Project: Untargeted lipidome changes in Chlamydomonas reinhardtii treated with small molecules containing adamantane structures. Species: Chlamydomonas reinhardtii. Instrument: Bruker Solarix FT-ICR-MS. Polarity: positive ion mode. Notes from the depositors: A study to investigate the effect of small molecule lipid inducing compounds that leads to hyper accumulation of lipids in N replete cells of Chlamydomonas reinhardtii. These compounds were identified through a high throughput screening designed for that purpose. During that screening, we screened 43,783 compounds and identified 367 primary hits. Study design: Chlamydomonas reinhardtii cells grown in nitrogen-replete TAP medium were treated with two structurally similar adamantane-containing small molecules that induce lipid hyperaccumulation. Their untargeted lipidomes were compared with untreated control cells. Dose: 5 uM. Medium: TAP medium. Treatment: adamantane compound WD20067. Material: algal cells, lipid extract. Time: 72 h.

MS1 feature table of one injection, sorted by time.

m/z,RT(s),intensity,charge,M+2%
645.969,605,2.2e6,-,-
646.471,607,2.1e6,-,-
645.982,613,2.6e6,-,-
1940.653,623,4.6e6,-,-
1932.286,625,5.3e6,-,-
646.084,630,2.8e6,-,-
1944.894,630,2.8e6,-,-
646.550,630,2.1e6,-,-
1923.994,632,3.0e6,-,-
1944.854,635,2.9e6,-,-
646.129,636,2.5e6,-,-
646.592,636,2.1e6,-,-
1928.131,636,4.2e6,-,-
1940.661,638,4.4e6,-,-
1936.437,642,5.6e6,-,-
1928.108,644,4.4e6,-,-
646.207,645,2.6e6,-,-
1932.277,647,5.5e6,-,-
646.216,657,2.8e6,-,-
645.748,657,2.1e6,-,-
1932.299,660,5.3e6,-,-
1924.004,660,2.9e6,-,-
646.172,660,2.7e6,-,-
1936.473,662,5.9e6,-,-
1928.143,662,4.3e6,-,-
1940.666,664,4.6e6,-,-
1944.875,669,2.9e6,-,-
645.713,672,2.1e6,-,-
646.286,677,2.0e6,-,-
1944.868,678,2.8e6,-,-
1936.467,683,5.8e6,-,-
1932.292,683,5.3e6,-,-
1940.659,683,4.7e6,-,-
1928.170,685,4.2e6,-,-
1940.693,688,4.6e6,-,-
646.178,689,2.0e6,-,-
646.646,690,2.6e6,-,-
1940.662,694,4.8e6,-,-
1924.000,694,2.9e6,-,-
646.692,697,2.7e6,-,-
646.657,699,2.8e6,-,-
646.194,699,2.1e6,-,-
1932.334,702,5.4e6,-,-
1940.700,702,4.6e6,-,-
1944.904,702,2.9e6,-,-
1936.509,703,5.9e6,-,-
1928.177,706,4.2e6,-,-
647.127,706,2.0e6,-,-
646.602,708,2.4e6,-,-
1924.036,711,3.0e6,-,-
1924.063,714,2.9e6,-,-
646.703,714,2.1e6,-,-
1932.343,722,5.3e6,-,-
1924.006,730,2.9e6,-,-
1932.275,731,5.2e6,-,-
1944.851,731,2.9e6,-,-
1936.451,732,5.9e6,-,-
1923.974,733,2.9e6,-,-
646.593,734,2.9e6,-,-
1940.618,746,4.6e6,-,-
1944.835,749,2.9e6,-,-
1932.252,754,5.5e6,-,-
1936.440,758,5.8e6,-,-
646.365,761,2.1e6,-,-
1932.268,764,5.4e6,-,-
1928.111,764,4.4e6,-,-
646.390,766,2.1e6,-,-
1936.461,769,5.7e6,-,-
1944.865,769,2.8e6,-,-
1932.287,771,5.2e6,-,-
1940.653,772,4.5e6,-,-
646.393,772,2.8e6,-,-
645.927,772,2.0e6,-,-
1923.950,773,3.0e6,-,-
1936.503,777,5.9e6,-,-
646.571,782,2.2e6,-,-
646.560,784,2.5e6,-,-
1924.032,785,2.9e6,-,-
1936.448,788,6.0e6,-,-
646.997,790,2.2e6,-,-
1936.466,793,5.8e6,-,-
646.063,793,2.1e6,-,-
1923.996,794,2.9e6,-,-
646.048,795,2.1e6,-,-
1940.658,797,4.5e6,-,-
1928.134,797,4.1e6,-,-
646.610,805,2.3e6,-,-
1940.604,806,4.5e6,-,-
1936.428,807,5.8e6,-,-
1932.260,807,5.2e6,-,-
1928.100,808,4.2e6,-,-
1944.835,809,2.7e6,-,-
1944.854,813,2.8e6,-,-
1923.986,813,2.8e6,-,-
1936.451,814,5.7e6,-,-
1932.279,814,5.3e6,-,-
646.619,817,2.3e6,-,-
1944.853,821,2.9e6,-,-
647.033,823,2.2e6,-,-
646.562,823,2.7e6,-,-
